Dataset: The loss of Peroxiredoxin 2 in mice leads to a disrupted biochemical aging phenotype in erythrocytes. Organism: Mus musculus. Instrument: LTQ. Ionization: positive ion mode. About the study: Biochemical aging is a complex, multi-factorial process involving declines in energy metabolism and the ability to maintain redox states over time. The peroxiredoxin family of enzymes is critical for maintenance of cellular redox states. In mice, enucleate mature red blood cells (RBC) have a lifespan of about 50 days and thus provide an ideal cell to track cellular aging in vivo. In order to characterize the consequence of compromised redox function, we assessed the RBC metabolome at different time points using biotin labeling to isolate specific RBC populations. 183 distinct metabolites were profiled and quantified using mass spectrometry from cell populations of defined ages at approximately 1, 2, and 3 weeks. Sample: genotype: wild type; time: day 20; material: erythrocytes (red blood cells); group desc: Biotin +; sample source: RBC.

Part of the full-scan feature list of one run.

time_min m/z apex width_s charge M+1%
1.09 596.7 1.0e4 2 - -
1.09 289.2 9.9e3 3 - -
1.09 385.9 8.3e3 2 - -
1.09 331.0 7.1e3 2 - -
1.09 318.1 6.3e3 2 - -
1.09 158.2 1.8e4 2 - -
1.09 192.1 1.7e4 3 - -
1.09 208.0 1.5e4 3 - -
1.09 275.4 1.2e4 2 - -
1.09 318.0 1.0e4 3 - -
1.09 481.8 7.9e3 2 1 34
1.09 360.0 7.2e3 3 - -
1.09 359.0 6.3e3 3 - -
1.10 490.9 1.4e4 1 - -
1.10 235.1 1.0e4 4 - -
1.10 219.3 9.7e3 2 - -
1.10 250.0 6.6e3 4 - -
1.11 279.9 4.4e4 2 1 21
1.11 247.1 2.8e4 2 - -
1.11 398.8 1.4e4 2 - -
1.11 221.1 1.2e4 4 - -
1.11 265.1 8.7e3 7 - -
1.11 322.1 6.7e3 8 - -
1.11 221.9 2.8e4 2 - -
1.11 108.2 1.8e4 2 - -
1.11 381.9 1.3e4 2 - -
1.11 236.0 9.6e3 4 - -
1.11 109.1 9.0e3 4 - -
1.11 252.1 8.6e3 5 - -
1.11 228.1 8.4e3 4 - -
1.11 296.0 7.8e3 3 - -
1.12 213.0 3.5e4 2 - -
1.12 579.6 1.9e4 2 - -
1.12 191.0 1.8e4 2 - -
1.12 259.1 1.7e4 2 - -
1.12 661.7 1.1e4 3 - -
1.12 268.0 9.5e3 6 - -
1.12 320.1 8.2e3 4 - -
1.12 611.5 7.1e3 2 - -
1.12 464.9 7.0e3 3 - -
1.12 407.8 6.5e3 2 - -
1.13 107.1 4.6e4 3 - -
1.13 547.0 4.0e4 2 1 28
1.13 175.1 3.1e4 3 - -
1.13 484.3 1.9e4 2 1 21
1.13 321.1 1.3e4 2 - -
1.13 358.2 1.2e4 2 - -
1.13 297.0 1.0e4 4 - -
1.13 214.1 1.0e4 26 - -
1.13 258.5 8.2e3 1 - -
1.13 366.7 8.1e3 3 - -
1.13 508.3 7.9e3 2 - -
1.13 510.9 7.5e3 2 - -
1.13 303.3 3.1e4 2 - -
1.13 301.9 1.2e4 2 - -
1.13 266.8 8.3e3 2 - -
1.13 700.5 8.1e3 4 - -
1.14 744.1 1.7e4 1 - -
1.14 419.0 1.4e4 3 - -
1.15 229.2 1.6e4 2 - -
1.15 219.1 7.8e3 2 - -
1.15 670.9 2.0e4 1 - -
1.15 346.0 6.7e3 5 - -
1.16 290.2 2.1e4 4 1 33
1.16 668.0 1.8e4 1 1 51
1.16 701.3 1.2e4 1 - -
1.16 373.0 8.0e3 2 - -
1.16 335.5 6.7e3 3 - -
1.17 251.1 3.2e4 2 - -
1.17 392.1 1.3e4 6 - -
1.17 392.9 1.2e4 2 - -
1.17 655.9 3.9e4 1 1 21
1.17 292.2 3.0e4 2 1 21
1.17 350.1 1.4e4 2 - -
1.17 240.1 7.9e3 5 - -
1.17 411.5 6.3e3 5 - -
1.18 273.0 3.2e4 2 - -
1.18 412.2 9.7e3 3 - -
1.19 443.1 9.8e3 4 - -
1.19 209.2 2.0e4 9 - -
1.19 445.0 9.0e3 6 - -
1.20 223.9 2.6e4 8 - -
1.20 526.9 1.5e4 8 1 19
1.20 110.3 6.3e3 5 - -
1.21 364.0 2.3e4 5 - -
1.21 744.0 1.5e4 3 1 33
1.21 329.2 9.0e3 3 - -
1.21 111.1 7.3e3 7 - -
1.22 209.9 4.1e4 10 - -
1.22 144.2 1.1e4 10 - -
1.22 216.1 9.6e3 11 - -
1.22 274.0 6.9e3 5 - -
1.22 234.0 3.3e4 9 - -
1.22 174.1 1.5e4 11 - -
1.23 471.2 7.5e3 3 1 23
1.24 686.0 9.6e3 2 - -
1.24 508.2 1.2e4 2 - -
1.25 193.1 1.3e4 9 - -
1.25 354.2 1.3e4 8 - -
1.25 248.1 7.9e3 5 - -
